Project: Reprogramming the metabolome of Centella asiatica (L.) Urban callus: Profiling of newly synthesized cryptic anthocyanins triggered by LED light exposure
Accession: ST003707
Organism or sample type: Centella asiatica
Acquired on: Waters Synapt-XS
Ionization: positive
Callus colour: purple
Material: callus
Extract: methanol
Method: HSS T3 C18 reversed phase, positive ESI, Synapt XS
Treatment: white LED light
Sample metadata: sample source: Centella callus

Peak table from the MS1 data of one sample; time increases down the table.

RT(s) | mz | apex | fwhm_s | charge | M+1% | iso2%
403 | 158.018 | 2.6e2 | 13 | - | - | -
403 | 354.316 | 2.4e2 | 4 | - | - | -
403 | 332.138 | 3.1e2 | 1 | - | - | -
404 | 351.198 | 4.6e2 | 3 | 1 | 34 | -
404 | 249.085 | 5.8e2 | 3 | - | - | -
404 | 347.105 | 4.0e2 | 2 | - | - | -
404 | 291.133 | 3.2e2 | 2 | - | - | -
404 | 290.114 | 2.6e2 | 4 | - | - | -
404 | 158.974 | 2.4e2 | 3 | - | - | -
405 | 224.147 | 3.4e2 | 5 | - | - | -
405 | 358.194 | 4.8e2 | 3 | 1 | 27 | -
405 | 316.217 | 3.3e2 | 5 | - | - | -
405 | 399.126 | 2.8e2 | 3 | - | - | -
405 | 332.133 | 4.2e2 | 3 | - | - | -
405 | 379.136 | 2.7e2 | 3 | - | - | -
405 | 280.120 | 2.7e2 | 5 | - | - | -
406 | 499.182 | 2.3e2 | 3 | - | - | -
406 | 354.319 | 2.3e2 | 6 | - | - | -
406 | 397.113 | 4.2e2 | 2 | - | - | -
407 | 361.214 | 3.1e2 | 4 | 1 | 34 | -
407 | 191.011 | 2.7e2 | 10 | - | - | -
407 | 360.199 | 2.6e2 | 1 | - | - | -
407 | 419.197 | 3.0e2 | 3 | - | - | -
407 | 171.165 | 2.7e2 | 3 | - | - | -
407 | 163.091 | 3.0e2 | 3 | - | - | -
408 | 247.189 | 2.3e2 | 4 | - | - | -
408 | 340.244 | 2.0e2 | 2 | - | - | -
408 | 397.210 | 4.7e2 | 1 | 1 | 38 | -
409 | 178.077 | 2.7e2 | 1 | - | - | -
409 | 459.250 | 2.4e2 | 4 | - | - | -
409 | 497.173 | 7.0e2 | 4 | - | - | -
409 | 209.104 | 2.6e2 | 3 | - | - | -
409 | 158.975 | 2.2e2 | 10 | - | - | -
410 | 332.157 | 2.4e2 | 2 | - | - | -
410 | 171.163 | 2.1e2 | 2 | - | - | -
410 | 187.144 | 2.6e2 | 12 | - | - | -
411 | 169.095 | 2.2e2 | 2 | - | - | -
411 | 359.200 | 4.4e2 | 3 | - | - | -
411 | 217.173 | 4.0e2 | 3 | - | - | -
411 | 330.197 | 3.0e2 | 3 | - | - | -
411 | 417.213 | 2.3e2 | 4 | - | - | -
411 | 171.165 | 2.8e2 | 4 | - | - | -
411 | 169.090 | 2.7e2 | 2 | - | - | -
411 | 354.318 | 2.3e2 | 7 | - | - | -
411 | 356.143 | 2.3e2 | 2 | - | - | -
411 | 348.101 | 2.9e2 | 2 | - | - | -
412 | 455.252 | 2.1e2 | 4 | - | - | -
412 | 419.189 | 5.0e2 | 4 | - | - | -
412 | 163.054 | 4.3e2 | 4 | - | - | -
412 | 422.244 | 2.1e2 | 6 | - | - | -
412 | 398.163 | 4.9e2 | 3 | - | - | -
412 | 209.148 | 5.0e2 | 3 | - | - | -
412 | 157.138 | 2.9e2 | 2 | - | - | -
412 | 419.197 | 3.4e2 | 3 | - | - | -
413 | 397.207 | 6.4e2 | 4 | - | - | -
413 | 396.182 | 3.0e2 | 2 | - | - | -
413 | 419.179 | 2.2e2 | 1 | - | - | -
413 | 307.147 | 3.0e2 | 2 | - | - | -
413 | 168.080 | 2.2e2 | 2 | - | - | -
413 | 447.192 | 2.6e2 | 2 | - | - | -
413 | 393.153 | 2.3e2 | 3 | - | - | -
413 | 174.143 | 2.0e2 | 3 | - | - | -
414 | 411.172 | 3.8e2 | 2 | - | - | -
414 | 431.191 | 3.4e2 | 2 | - | - | -
414 | 485.153 | 2.1e2 | 3 | - | - | -
414 | 361.212 | 2.8e2 | 3 | - | - | -
414 | 401.144 | 4.7e2 | 4 | 1 | 33 | -
414 | 429.182 | 3.9e2 | 4 | - | - | -
414 | 396.188 | 2.6e2 | 4 | - | - | -
415 | 194.138 | 2.5e2 | 4 | - | - | -
415 | 355.231 | 2.0e2 | 4 | - | - | -
415 | 224.150 | 3.6e2 | 16 | - | - | -
415 | 396.183 | 2.6e2 | 2 | - | - | -
415 | 298.201 | 2.8e2 | 3 | - | - | -
415 | 462.203 | 2.6e2 | 2 | - | - | -
415 | 174.162 | 2.2e2 | 2 | - | - | -
416 | 195.131 | 4.9e2 | 3 | - | - | -
416 | 171.168 | 2.0e2 | 2 | - | - | -
416 | 417.230 | 2.6e2 | 3 | - | - | -
416 | 167.129 | 2.5e2 | 1 | - | - | -
417 | 439.212 | 2.0e2 | 2 | 1 | 41 | -
418 | 510.229 | 2.0e2 | 2 | - | - | -
418 | 168.097 | 2.0e2 | 2 | - | - | -
418 | 158.111 | 5.4e2 | 3 | - | - | -
418 | 287.153 | 2.6e2 | 3 | - | - | -
418 | 302.094 | 2.4e2 | 2 | - | - | -
418 | 282.112 | 2.3e2 | 4 | - | - | -
419 | 507.276 | 2.2e2 | 1 | 1 | 49 | -
419 | 507.268 | 3.5e2 | 2 | - | - | -
419 | 194.135 | 2.3e2 | 5 | - | - | -
419 | 301.146 | 2.6e2 | 3 | - | - | -
419 | 171.166 | 2.6e2 | 3 | - | - | -
419 | 392.127 | 2.6e2 | 4 | - | - | -
420 | 370.228 | 2.3e2 | 3 | - | - | -
420 | 149.088 | 2.4e2 | 2 | - | - | -
420 | 247.194 | 2.0e2 | 3 | - | - | -
420 | 413.109 | 4.7e2 | 3 | - | - | -
420 | 361.217 | 2.7e2 | 2 | - | - | -
421 | 419.188 | 2.8e2 | 5 | - | - | -
421 | 389.142 | 2.1e2 | 3 | - | - | -
422 | 345.177 | 5.5e2 | 3 | 1 | 26 | -
422 | 384.189 | 4.4e2 | 1 | - | - | -
422 | 397.202 | 3.6e2 | 3 | - | - | -
422 | 158.975 | 2.8e2 | 18 | - | - | -
422 | 229.177 | 2.1e2 | 2 | - | - | -
422 | 338.177 | 2.5e2 | 9 | - | - | -
422 | 187.144 | 2.2e2 | 14 | - | - | -
422 | 158.018 | 2.0e2 | 7 | - | - | -
422 | 247.187 | 2.0e2 | 5 | - | - | -
422 | 408.262 | 3.1e2 | 4 | - | - | -
423 | 217.176 | 3.7e2 | 2 | - | - | -
423 | 408.256 | 2.8e2 | 2 | - | - | -
423 | 224.152 | 2.6e2 | 2 | - | - | -
424 | 247.189 | 3.6e2 | 5 | - | - | -
424 | 585.344 | 4.7e2 | 3 | - | - | -
424 | 358.193 | 2.4e2 | 3 | - | - | -
424 | 404.162 | 2.2e2 | 3 | - | - | -
424 | 445.171 | 2.0e2 | 3 | - | - | -
425 | 421.241 | 2.3e2 | 3 | - | - | -
425 | 265.182 | 2.1e2 | 3 | - | - | -
426 | 211.163 | 5.7e2 | 2 | - | - | -
426 | 195.084 | 4.2e2 | 5 | - | - | -
426 | 509.225 | 2.5e2 | 1 | - | - | -
426 | 441.278 | 4.2e2 | 4 | - | - | -
426 | 343.135 | 2.3e2 | 5 | - | - | -
426 | 183.109 | 6.7e2 | 2 | - | - | -
426 | 312.195 | 4.6e2 | 3 | - | - | -
426 | 330.197 | 3.2e2 | 3 | 1 | 29 | -
426 | 361.170 | 2.4e2 | 1 | - | - | -
427 | 317.148 | 4.3e2 | 3 | - | - | -
427 | 376.192 | 2.2e2 | 3 | - | - | -
427 | 391.188 | 2.2e2 | 1 | - | - | -
428 | 367.193 | 2.4e2 | 3 | - | - | -
428 | 312.190 | 4.0e2 | 2 | - | - | -
428 | 238.177 | 3.5e2 | 3 | - | - | -
428 | 367.198 | 2.6e2 | 3 | - | - | -
428 | 391.199 | 2.0e2 | 3 | - | - | -
428 | 382.206 | 2.3e2 | 4 | - | - | -
428 | 387.162 | 2.0e2 | 5 | - | - | -
429 | 176.090 | 3.1e2 | 6 | - | - | -
429 | 389.138 | 2.2e2 | 3 | - | - | -
429 | 280.123 | 3.4e2 | 3 | - | - | -
429 | 224.150 | 3.4e2 | 4 | - | - | -
430 | 378.248 | 5.1e2 | 4 | - | - | -
430 | 190.107 | 3.5e2 | 3 | - | - | -
430 | 412.124 | 2.5e2 | 2 | - | - | -
430 | 389.224 | 2.2e2 | 2 | - | - | -
431 | 225.147 | 2.8e2 | 2 | - | - | -
431 | 245.118 | 2.8e2 | 13 | - | - | -
431 | 412.132 | 2.1e2 | 1 | - | - | -
431 | 326.175 | 5.0e2 | 3 | - | - | -
431 | 331.132 | 2.1e2 | 2 | - | - | -
431 | 224.149 | 3.0e2 | 1 | - | - | -
432 | 171.165 | 3.2e2 | 7 | - | - | -
432 | 391.243 | 3.0e2 | 2 | - | - | -
432 | 311.102 | 2.8e2 | 2 | - | - | -
432 | 378.250 | 3.2e2 | 3 | - | - | -
432 | 247.191 | 2.5e2 | 5 | - | - | -
432 | 209.151 | 2.2e2 | 3 | - | - | -
433 | 224.151 | 3.0e2 | 5 | - | - | -
433 | 441.276 | 6.3e2 | 9 | - | - | -
434 | 211.164 | 6.7e2 | 3 | - | - | -
434 | 531.205 | 3.9e2 | 3 | 1 | 52 | -
434 | 200.007 | 2.9e2 | 8 | - | - | -
434 | 344.205 | 2.2e2 | 2 | - | - | -
434 | 404.191 | 3.6e2 | 3 | - | - | -
434 | 257.115 | 2.1e2 | 4 | - | - | -
435 | 207.083 | 5.6e2 | 2 | - | - | -
435 | 409.154 | 3.2e2 | 2 | - | - | -
435 | 319.205 | 2.9e2 | 3 | - | - | -
435 | 238.179 | 4.2e2 | 3 | - | - | -
435 | 283.201 | 2.4e2 | 2 | - | - | -
435 | 399.123 | 3.1e2 | 1 | - | - | -
435 | 261.150 | 2.8e2 | 3 | - | - | -
436 | 241.177 | 3.7e2 | 2 | - | - | -
436 | 344.211 | 3.1e2 | 3 | - | - | -
436 | 399.128 | 2.9e2 | 4 | - | - | -
436 | 299.128 | 4.1e2 | 2 | 1 | 26 | -
436 | 408.268 | 2.6e2 | 2 | - | - | -
436 | 299.132 | 4.6e2 | 3 | 1 | 23 | -
436 | 289.076 | 4.1e2 | 5 | - | - | -
437 | 431.193 | 4.2e2 | 5 | - | - | -
437 | 334.169 | 3.2e2 | 3 | - | - | -
437 | 300.229 | 2.2e2 | 8 | - | - | -
437 | 355.228 | 2.9e2 | 2 | - | - | -
437 | 385.229 | 2.8e2 | 1 | - | - | -
437 | 289.073 | 5.2e2 | 2 | - | - | -
437 | 323.155 | 2.8e2 | 2 | - | - | -
437 | 442.278 | 2.3e2 | 13 | - | - | -
437 | 223.588 | 3.5e2 | 3 | - | - | -
437 | 392.263 | 2.2e2 | 1 | - | - | -
438 | 305.187 | 5.0e2 | 4 | - | - | -
438 | 227.107 | 3.8e2 | 3 | - | - | -
438 | 428.250 | 3.5e2 | 3 | - | - | -
438 | 384.108 | 3.1e2 | 1 | 1 | 30 | -
438 | 158.975 | 2.1e2 | 3 | - | - | -
438 | 391.193 | 7.0e2 | 4 | 1 | 20 | -
438 | 516.259 | 5.0e2 | 2 | - | - | -
438 | 428.254 | 4.4e2 | 4 | - | - | -
438 | 463.179 | 2.8e2 | 3 | 1 | 35 | -
438 | 344.207 | 2.6e2 | 2 | - | - | -
438 | 313.158 | 4.1e2 | 4 | - | - | -
438 | 223.592 | 3.8e2 | 3 | - | - | -
438 | 532.195 | 3.3e2 | 2 | - | - | -
438 | 442.272 | 2.6e2 | 2 | - | - | -
438 | 412.256 | 2.3e2 | 3 | - | - | -
439 | 244.106 | 2.4e2 | 3 | - | - | -
439 | 355.234 | 2.3e2 | 3 | - | - | -
439 | 441.282 | 6.5e2 | 1 | - | - | -
439 | 399.133 | 3.8e2 | 3 | - | - | -
439 | 225.150 | 2.4e2 | 2 | - | - | -
440 | 355.228 | 2.2e2 | 2 | - | - | -
440 | 384.183 | 2.4e2 | 2 | 1 | 34 | -
440 | 200.006 | 2.3e2 | 1 | - | - | -
440 | 442.278 | 2.3e2 | 13 | - | - | -
440 | 457.155 | 2.0e2 | 3 | - | - | -
441 | 467.267 | 4.5e2 | 2 | - | - | -
441 | 357.117 | 2.8e2 | 2 | - | - | -
441 | 200.010 | 2.4e2 | 1 | - | - | -
441 | 160.150 | 2.2e2 | 2 | - | - | -
441 | 330.147 | 3.5e2 | 1 | - | - | -
441 | 375.128 | 2.7e2 | 2 | - | - | -
441 | 280.126 | 2.6e2 | 5 | - | - | -
441 | 479.306 | 4.3e2 | 1 | 1 | 28 | -
441 | 516.269 | 3.6e2 | 2 | - | - | -
441 | 158.977 | 2.8e2 | 5 | - | - | -
441 | 355.223 | 2.8e2 | 3 | - | - | -
441 | 357.113 | 2.7e2 | 3 | - | - | -
442 | 508.221 | 2.3e2 | 1 | - | - | -
442 | 354.315 | 2.0e2 | 4 | - | - | -
442 | 191.010 | 3.2e2 | 8 | - | - | -
442 | 516.252 | 2.6e2 | 2 | - | - | -
442 | 163.090 | 2.0e2 | 2 | - | - | -
443 | 424.198 | 2.0e2 | 2 | - | - | -
443 | 158.018 | 2.6e2 | 6 | - | - | -
443 | 300.183 | 6.1e2 | 3 | - | - | -
443 | 181.113 | 2.9e2 | 3 | - | - | -
443 | 423.133 | 2.6e2 | 3 | - | - | -
443 | 194.135 | 2.1e2 | 8 | - | - | -
443 | 245.117 | 2.0e2 | 3 | - | - | -
444 | 441.145 | 2.2e2 | 3 | - | - | -
444 | 405.214 | 4.2e2 | 3 | - | - | -
445 | 441.135 | 2.7e2 | 1 | - | - | -
445 | 263.165 | 5.3e2 | 2 | - | - | -
445 | 398.145 | 3.1e2 | 3 | 1 | 37 | -
445 | 263.161 | 6.4e2 | 3 | - | - | -
445 | 277.144 | 3.1e2 | 3 | - | - | -
445 | 158.111 | 2.6e2 | 3 | - | - | -
445 | 247.191 | 2.3e2 | 3 | - | - | -
445 | 301.101 | 3.1e2 | 3 | - | - | -
445 | 245.115 | 2.4e2 | 1 | - | - | -
445 | 640.356 | 2.2e2 | 3 | - | - | -
445 | 389.172 | 2.0e2 | 2 | - | - | -
446 | 200.007 | 3.2e2 | 18 | - | - | -
446 | 187.145 | 2.6e2 | 13 | - | - | -
446 | 190.109 | 2.0e2 | 2 | - | - | -
446 | 224.149 | 3.6e2 | 9 | - | - | -
446 | 375.159 | 2.6e2 | 4 | - | - | -
446 | 427.199 | 4.9e2 | 2 | - | - | -
446 | 439.210 | 3.0e2 | 3 | - | - | -
446 | 298.203 | 2.2e2 | 4 | - | - | -
446 | 535.161 | 2.1e2 | 7 | 1 | 31 | -
446 | 200.004 | 2.1e2 | 3 | - | - | -
446 | 158.975 | 2.5e2 | 5 | - | - | -
447 | 370.205 | 4.2e2 | 3 | - | - | -
447 | 248.137 | 3.1e2 | 3 | - | - | -
447 | 245.206 | 2.5e2 | 3 | - | - | -
447 | 309.125 | 2.0e2 | 1 | - | - | -
447 | 447.185 | 2.8e2 | 2 | - | - | -
447 | 636.289 | 2.3e2 | 3 | - | - | -
447 | 405.212 | 6.6e2 | 2 | - | - | -
447 | 472.185 | 2.6e2 | 2 | - | - | -
447 | 447.174 | 2.2e2 | 4 | - | - | -
447 | 194.137 | 2.0e2 | 2 | - | - | -
448 | 445.207 | 6.5e2 | 3 | 1 | 23 | -
448 | 445.173 | 4.3e2 | 2 | - | - | -
448 | 464.221 | 3.6e2 | 2 | - | - | -
448 | 445.200 | 7.0e2 | 2 | 1 | 22 | -
448 | 405.178 | 4.6e2 | 3 | - | - | -
448 | 400.220 | 3.7e2 | 4 | - | - | -
448 | 469.181 | 2.6e2 | 3 | - | - | -
448 | 354.318 | 2.4e2 | 20 | - | - | -
448 | 441.270 | 3.7e2 | 3 | - | - | -
448 | 185.145 | 2.8e2 | 2 | - | - | -
449 | 426.236 | 2.8e2 | 2 | - | - | -
449 | 300.184 | 4.4e2 | 1 | - | - | -
449 | 224.152 | 2.8e2 | 2 | - | - | -
449 | 247.192 | 2.3e2 | 4 | - | - | -
449 | 405.218 | 3.4e2 | 1 | - | - | -
449 | 409.206 | 3.0e2 | 1 | - | - | -
450 | 516.255 | 3.9e2 | 3 | 1 | 36 | -
450 | 387.162 | 2.1e2 | 2 | - | - | -
450 | 516.266 | 5.4e2 | 2 | - | - | -
450 | 409.200 | 2.2e2 | 2 | 1 | 36 | -
450 | 431.192 | 4.6e2 | 3 | - | - | -
450 | 245.121 | 3.7e2 | 1 | - | - | -
450 | 391.189 | 2.5e2 | 3 | - | - | -
450 | 338.179 | 2.2e2 | 3 | - | - | -
450 | 249.084 | 5.1e2 | 4 | - | - | -
450 | 349.182 | 5.0e2 | 4 | - | - | -
451 | 223.592 | 2.1e2 | 2 | - | - | -
451 | 428.250 | 2.0e2 | 3 | - | - | -
451 | 195.131 | 6.1e2 | 2 | - | - | -
451 | 245.117 | 3.8e2 | 1 | - | - | -
451 | 197.101 | 2.1e2 | 2 | - | - | -
451 | 405.148 | 3.5e2 | 1 | - | - | -
451 | 441.284 | 3.2e2 | 2 | - | - | -
451 | 280.125 | 3.0e2 | 4 | - | - | -
451 | 348.135 | 4.1e2 | 2 | 1 | 21 | -
451 | 238.129 | 3.2e2 | 3 | - | - | -
451 | 387.145 | 3.0e2 | 4 | - | - | -
452 | 291.207 | 2.6e2 | 2 | - | - | -
452 | 238.135 | 2.1e2 | 3 | - | - | -
452 | 387.153 | 2.9e2 | 3 | - | - | -
452 | 535.144 | 2.1e2 | 2 | - | - | -
452 | 431.258 | 2.2e2 | 4 | - | - | -
453 | 387.138 | 2.7e2 | 3 | - | - | -
453 | 411.157 | 4.3e2 | 2 | 1 | 18 | -
453 | 440.156 | 4.6e2 | 2 | - | - | -
453 | 405.213 | 3.3e2 | 3 | - | - | -
453 | 199.106 | 3.0e2 | 2 | - | - | -
453 | 429.182 | 2.6e2 | 3 | 1 | 34 | 43
453 | 445.208 | 2.5e2 | 3 | - | - | -
453 | 277.118 | 2.3e2 | 2 | - | - | -
453 | 464.219 | 6.4e2 | 3 | - | - | -
453 | 469.175 | 6.1e2 | 3 | - | - | -
453 | 440.160 | 4.5e2 | 2 | - | - | -
454 | 375.162 | 3.9e2 | 2 | - | - | -
454 | 288.186 | 2.3e2 | 3 | - | - | -
454 | 165.107 | 2.0e2 | 2 | - | - | -
454 | 441.272 | 3.6e2 | 2 | - | - | -
454 | 171.165 | 2.7e2 | 21 | - | - | -
454 | 280.119 | 2.3e2 | 3 | - | - | -
454 | 245.120 | 4.0e2 | 3 | - | - | -
454 | 367.190 | 3.4e2 | 2 | - | - | -
454 | 539.302 | 2.3e2 | 2 | - | - | -
455 | 178.100 | 2.7e2 | 2 | - | - | -
455 | 194.137 | 2.1e2 | 6 | - | - | -
455 | 191.012 | 3.0e2 | 5 | - | - | -
455 | 441.278 | 2.7e2 | 4 | - | - | -
456 | 486.199 | 4.4e2 | 3 | - | - | -
456 | 389.236 | 2.1e2 | 3 | - | - | -
457 | 158.977 | 2.1e2 | 11 | - | - | -
457 | 422.244 | 6.5e2 | 4 | 1 | 24 | -
457 | 280.124 | 3.0e2 | 2 | - | - | -
458 | 190.108 | 5.2e2 | 2 | - | - | -
458 | 404.194 | 5.1e2 | 1 | - | - | -
458 | 446.169 | 2.7e2 | 2 | - | - | -
458 | 467.162 | 6.2e2 | 3 | - | - | -
458 | 446.180 | 3.8e2 | 3 | - | - | -
458 | 179.087 | 2.6e2 | 2 | - | - | -
458 | 467.158 | 7.0e2 | 3 | - | - | -
458 | 245.124 | 3.4e2 | 3 | - | - | -
458 | 446.189 | 2.9e2 | 2 | - | - | -
458 | 462.207 | 2.6e2 | 3 | 1 | 28 | -
458 | 179.081 | 2.4e2 | 2 | - | - | -
459 | 553.359 | 2.3e2 | 3 | - | - | -
459 | 553.342 | 3.5e2 | 2 | 1 | 24 | -
459 | 245.115 | 3.2e2 | 4 | - | - | -
459 | 446.208 | 2.8e2 | 2 | - | - | -
459 | 247.190 | 2.8e2 | 12 | - | - | -
459 | 252.109 | 3.1e2 | 3 | - | - | -
460 | 280.139 | 5.3e2 | 3 | - | - | -
460 | 280.119 | 3.2e2 | 5 | - | - | -
460 | 276.168 | 2.6e2 | 2 | - | - | -
460 | 332.104 | 4.4e2 | 3 | - | - | -
460 | 227.105 | 3.4e2 | 2 | - | - | -
460 | 641.219 | 2.0e2 | 2 | - | - | -
460 | 441.278 | 2.2e2 | 2 | - | - | -
460 | 332.107 | 4.1e2 | 2 | - | - | -
460 | 204.089 | 3.5e2 | 1 | - | - | -
461 | 186.073 | 5.0e2 | 3 | - | - | -
461 | 243.156 | 5.2e2 | 3 | - | - | -
461 | 366.320 | 3.5e2 | 2 | - | - | -
461 | 245.118 | 2.3e2 | 4 | - | - | -
461 | 262.132 | 3.1e2 | 2 | - | - | -
462 | 405.208 | 3.1e2 | 2 | - | - | -
462 | 224.149 | 3.1e2 | 14 | - | - | -
462 | 218.124 | 2.4e2 | 3 | - | - | -
462 | 200.008 | 3.3e2 | 3 | - | - | -
462 | 476.179 | 2.3e2 | 2 | - | - | -
463 | 370.204 | 5.3e2 | 3 | - | - | -
463 | 539.296 | 5.1e2 | 3 | - | - | -
463 | 372.245 | 2.0e2 | 2 | - | - | -
464 | 448.229 | 3.2e2 | 3 | - | - | -
464 | 407.229 | 2.3e2 | 2 | - | - | -
464 | 171.165 | 3.2e2 | 13 | - | - | -
464 | 247.187 | 2.8e2 | 2 | - | - | -
464 | 163.090 | 2.8e2 | 3 | - | - | -
464 | 187.144 | 2.3e2 | 9 | - | - | -
465 | 163.094 | 3.7e2 | 3 | - | - | -
465 | 395.133 | 3.0e2 | 3 | - | - | -
465 | 354.315 | 2.8e2 | 6 | - | - | -
465 | 158.976 | 2.6e2 | 5 | - | - | -
465 | 446.207 | 5.2e2 | 3 | - | - | -
465 | 377.120 | 2.9e2 | 2 | - | - | -
465 | 300.222 | 2.7e2 | 2 | - | - | -
465 | 430.176 | 2.2e2 | 2 | - | - | -
465 | 387.164 | 5.0e2 | 6 | - | - | -
465 | 459.175 | 3.0e2 | 2 | - | - | -
